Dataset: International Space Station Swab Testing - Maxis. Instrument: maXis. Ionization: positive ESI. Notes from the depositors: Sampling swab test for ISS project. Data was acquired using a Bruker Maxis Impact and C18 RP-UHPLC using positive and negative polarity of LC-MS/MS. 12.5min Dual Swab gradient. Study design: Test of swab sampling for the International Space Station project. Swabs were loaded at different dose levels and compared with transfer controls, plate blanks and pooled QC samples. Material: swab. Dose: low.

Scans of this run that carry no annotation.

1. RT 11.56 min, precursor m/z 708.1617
(706.1552, 85) / (706.4899, 100)

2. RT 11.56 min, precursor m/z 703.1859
(380.2481, 54) / (389.2540, 74) / (409.2713, 95) / (438.2916, 92) / (438.7936, 54) / (447.2965, 98) / (467.3104, 100) / (467.8146, 55) / (496.3340, 75) / (496.8358, 52) / (505.3402, 56) / (525.3549, 63) / (563.3821, 53) / (679.4649, 70)

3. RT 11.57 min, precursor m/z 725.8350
(438.2959, 3) / (706.1555, 54) / (706.4889, 62) / (706.8240, 36) / (707.1598, 13) / (707.4946, 5) / (725.8362, 100)

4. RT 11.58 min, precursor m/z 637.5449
(158.9641, 1) / (181.0868, 1) / (223.0971, 1) / (226.9498, 1) / (237.1180, 1) / (277.1479, 1) / (323.1432, 1) / (635.3974, 1) / (635.4711, 1) / (635.5306, 2) / (637.5435, 100)

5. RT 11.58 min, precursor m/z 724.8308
(409.2673, 5) / (438.2902, 4) / (467.3108, 4) / (706.1550, 85) / (706.4894, 100) / (706.8239, 46) / (707.1578, 15) / (707.4903, 4) / (724.8315, 79)

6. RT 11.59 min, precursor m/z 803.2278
(99.0792, 1) / (380.7516, 2) / (409.2657, 3) / (438.2959, 3) / (447.3016, 1) / (467.3087, 2) / (496.3305, 2) / (497.3443, 2) / (554.3705, 3) / (706.1565, 8) / (706.4826, 9) / (706.8235, 4) / (707.1556, 4) / (803.2273, 100)

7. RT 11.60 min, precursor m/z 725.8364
(438.2945, 1) / (467.3124, 2) / (496.3326, 1) / (706.1549, 27) / (706.4904, 29) / (706.8240, 17) / (707.1562, 8) / (707.4916, 3) / (724.2496, 2) / (725.8370, 100)

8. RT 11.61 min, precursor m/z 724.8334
(371.2448, 5) / (389.2557, 5) / (409.2717, 5) / (438.2894, 7) / (447.2956, 4) / (467.3115, 9) / (496.3337, 6) / (496.8315, 5) / (525.3561, 7) / (706.1541, 99) / (706.4890, 97) / (706.8223, 56) / (707.1581, 23) / (724.8297, 100)

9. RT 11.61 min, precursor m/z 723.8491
(380.2483, 11) / (409.2671, 11) / (437.2829, 9) / (438.2901, 13) / (447.3024, 11) / (467.3112, 13) / (496.3331, 10) / (621.4226, 8) / (679.4616, 9) / (706.1555, 100) / (706.4885, 94) / (706.8224, 39) / (707.1573, 16) / (720.8231, 10)

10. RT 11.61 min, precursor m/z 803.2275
(117.0932, 2) / (313.2034, 2) / (438.2976, 4) / (467.3172, 3) / (475.2317, 2) / (496.3318, 2) / (497.3441, 2) / (554.3737, 2) / (706.1468, 3) / (706.4878, 11) / (706.8245, 6) / (707.1537, 2) / (707.4860, 2) / (803.2271, 100)

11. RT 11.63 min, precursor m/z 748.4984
(337.1112, 5) / (706.1612, 21) / (706.4893, 19) / (706.8231, 15) / (707.1534, 8) / (724.8411, 11) / (725.1549, 10) / (725.5031, 100) / (725.8366, 95) / (726.1685, 74) / (726.5036, 32) / (726.8377, 10) / (727.1802, 4) / (744.8496, 5)

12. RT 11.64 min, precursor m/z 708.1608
(706.1545, 86) / (706.4893, 100)

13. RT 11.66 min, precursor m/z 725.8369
(389.2536, 1) / (409.2685, 1) / (438.2917, 1) / (447.2967, 1) / (467.3121, 1) / (496.3311, 1) / (563.3796, 1) / (679.4651, 1) / (706.1562, 6) / (706.4898, 7) / (706.8244, 4) / (707.1589, 2) / (724.2491, 1) / (725.8372, 100)

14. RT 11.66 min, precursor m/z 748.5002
(706.1509, 9) / (706.4897, 13) / (706.8223, 7) / (724.8355, 7) / (725.5025, 87) / (725.8361, 100) / (726.1729, 78) / (726.5047, 27) / (726.8418, 14) / (744.8550, 5)

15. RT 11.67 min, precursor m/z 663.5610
(158.9651, 3) / (209.0770, 2) / (253.1060, 2) / (365.1343, 3) / (661.3474, 3) / (661.3845, 2) / (661.4559, 2) / (661.4958, 2) / (663.5587, 100)

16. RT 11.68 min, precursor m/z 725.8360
(380.2474, 1) / (389.2541, 1) / (409.2702, 1) / (438.2921, 1) / (447.2941, 1) / (467.3115, 1) / (496.3305, 1) / (525.3534, 1) / (554.3739, 1) / (706.1550, 4) / (706.4908, 3) / (706.8219, 2) / (707.1568, 1) / (725.8359, 100)

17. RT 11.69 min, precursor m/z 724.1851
(389.2518, 27) / (409.2694, 39) / (438.2907, 47) / (438.7936, 29) / (447.2942, 46) / (467.3122, 42) / (496.3328, 54) / (525.3526, 39) / (554.3755, 26) / (563.3776, 27) / (679.4631, 32) / (706.1539, 100) / (706.4885, 71) / (706.8266, 32)

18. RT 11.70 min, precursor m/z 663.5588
(158.9633, 2) / (323.1495, 2) / (365.1365, 3) / (660.5179, 2) / (661.4041, 2) / (661.4477, 2) / (661.5488, 2) / (663.5593, 100)

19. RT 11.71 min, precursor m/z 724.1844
(380.2487, 49) / (389.2530, 54) / (409.2697, 80) / (438.2889, 73) / (438.7918, 46) / (447.2966, 79) / (467.3101, 100) / (467.8130, 45) / (496.3331, 76) / (505.3384, 45) / (525.3541, 62) / (679.4675, 55) / (706.1551, 72) / (706.4863, 71)

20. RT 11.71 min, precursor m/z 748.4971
(706.1516, 6) / (725.5032, 71) / (725.8365, 100) / (726.1696, 65) / (726.5029, 33) / (726.8387, 10) / (727.1741, 5) / (744.8447, 7) / (745.5163, 6)

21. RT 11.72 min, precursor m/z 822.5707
(409.7658, 3) / (438.2867, 7) / (438.7863, 3) / (467.3137, 3) / (706.4868, 3) / (706.8264, 4) / (707.1622, 3) / (725.5032, 11) / (725.8350, 4) / (726.1689, 7) / (803.2279, 4) / (803.5637, 5) / (817.2800, 3) / (822.5723, 100)

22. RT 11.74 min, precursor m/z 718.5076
(117.0904, 45) / (351.2271, 35) / (380.2477, 46) / (389.2548, 48) / (409.2687, 97) / (438.2910, 85) / (447.2986, 62) / (467.3112, 100) / (467.8143, 43) / (496.3317, 67) / (505.3371, 36) / (525.3558, 71) / (554.3730, 62) / (583.3989, 39)

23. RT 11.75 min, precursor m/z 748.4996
(725.5010, 91) / (725.8345, 100) / (726.1697, 67) / (726.5032, 29) / (726.8415, 11) / (744.8530, 5) / (745.1769, 5) / (745.5128, 6)

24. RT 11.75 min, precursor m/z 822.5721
(117.0914, 3) / (389.2455, 2) / (438.2900, 3) / (438.7890, 2) / (467.3116, 3) / (525.3537, 3) / (554.3719, 2) / (706.4870, 3) / (725.4983, 7) / (725.8383, 7) / (726.1749, 3) / (726.5179, 2) / (802.8926, 4) / (822.5731, 100)

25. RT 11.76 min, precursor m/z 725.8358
(117.0915, 1) / (389.2516, 1) / (409.2700, 1) / (438.2899, 1) / (447.2964, 1) / (467.3118, 1) / (467.8161, 1) / (496.3325, 1) / (525.3535, 1) / (621.4213, 1) / (679.4663, 1) / (706.1508, 1) / (706.4850, 1) / (725.8355, 100)

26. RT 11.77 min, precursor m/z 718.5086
(117.0911, 38) / (380.2480, 59) / (389.2524, 53) / (409.2691, 100) / (409.7701, 42) / (438.2912, 98) / (438.7904, 54) / (447.2953, 71) / (467.3116, 68) / (496.3334, 89) / (505.3384, 38) / (525.3568, 36) / (554.3787, 37) / (583.3978, 35)

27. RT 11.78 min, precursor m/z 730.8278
(706.1582, 43) / (706.4865, 36) / (706.8210, 29) / (707.1603, 15) / (707.4932, 4) / (725.8265, 6) / (726.1704, 12) / (726.5102, 11) / (726.8389, 26) / (727.1714, 100) / (727.5096, 73) / (727.8445, 17) / (730.8284, 33)

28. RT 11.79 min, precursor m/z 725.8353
(380.2468, 1) / (389.2527, 1) / (409.2698, 1) / (438.2894, 1) / (447.2957, 1) / (467.3105, 1) / (467.8125, 1) / (496.3329, 1) / (505.3395, 1) / (525.3524, 1) / (525.8552, 1) / (679.4655, 1) / (725.8354, 100)

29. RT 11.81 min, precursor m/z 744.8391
(725.5006, 93) / (725.8353, 100) / (726.1700, 58) / (726.5038, 29) / (726.8344, 10) / (744.8459, 42)

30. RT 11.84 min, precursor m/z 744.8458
(725.5006, 86) / (725.8342, 100) / (726.1696, 49) / (726.5015, 28) / (726.8376, 7) / (744.8461, 57)

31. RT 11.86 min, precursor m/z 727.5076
(725.5003, 79) / (725.8348, 100)

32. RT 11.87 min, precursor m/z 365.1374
(90.9781, 7) / (105.0344, 3) / (123.0421, 4) / (158.9640, 8) / (162.9984, 7) / (163.0746, 4) / (179.0662, 5) / (181.0875, 3) / (184.9810, 3) / (243.1033, 9) / (363.2057, 5) / (365.1372, 100)

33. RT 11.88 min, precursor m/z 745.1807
(725.4981, 95) / (725.8336, 100) / (726.1690, 60) / (726.5016, 21) / (726.8375, 10) / (745.1815, 95)

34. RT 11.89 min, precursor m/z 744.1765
(725.4987, 81) / (725.8344, 100) / (726.1682, 53) / (726.5060, 23) / (726.8423, 7) / (744.1760, 45)

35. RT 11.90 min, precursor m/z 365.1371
(90.9776, 13) / (105.0344, 8) / (158.9642, 5) / (163.0720, 6) / (184.9782, 4) / (221.1203, 3) / (226.9520, 10) / (237.1102, 6) / (243.0941, 4) / (295.1172, 4) / (349.1872, 3) / (363.1626, 4) / (363.2130, 3) / (365.1363, 100)

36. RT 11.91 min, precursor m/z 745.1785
(725.4991, 50) / (725.8323, 58) / (726.1680, 39) / (726.5013, 13) / (726.8336, 5) / (745.1810, 100)

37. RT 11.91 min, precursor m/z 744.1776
(438.2888, 5) / (725.4991, 98) / (725.8318, 100) / (726.1677, 66) / (726.5026, 18) / (726.8340, 5) / (744.1753, 54)

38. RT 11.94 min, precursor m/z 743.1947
(380.2432, 8) / (389.2500, 5) / (409.2635, 7) / (438.2926, 10) / (467.3070, 6) / (467.8149, 6) / (496.8364, 5) / (554.3702, 6) / (621.4149, 5) / (725.4988, 100) / (725.8331, 87) / (726.1678, 46) / (726.4986, 14) / (726.8337, 5)

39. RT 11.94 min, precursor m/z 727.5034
(725.4990, 80) / (725.8336, 100)

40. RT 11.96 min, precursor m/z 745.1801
(380.2476, 1) / (409.2710, 1) / (496.3308, 1) / (725.4977, 20) / (725.8316, 22) / (726.1669, 15) / (726.5010, 7) / (726.8297, 2) / (745.1801, 100)

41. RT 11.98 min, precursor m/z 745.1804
(389.2525, 1) / (409.2694, 1) / (438.2906, 1) / (447.2926, 1) / (467.3105, 1) / (496.3329, 1) / (525.3533, 1) / (554.3741, 1) / (725.4977, 11) / (725.8326, 12) / (726.1674, 8) / (726.5029, 3) / (726.8320, 1) / (745.1806, 100)

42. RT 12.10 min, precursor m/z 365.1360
(90.9770, 100) / (91.9814, 4) / (158.9637, 85) / (184.8892, 12) / (226.9517, 40) / (268.0618, 7) / (365.1368, 19)
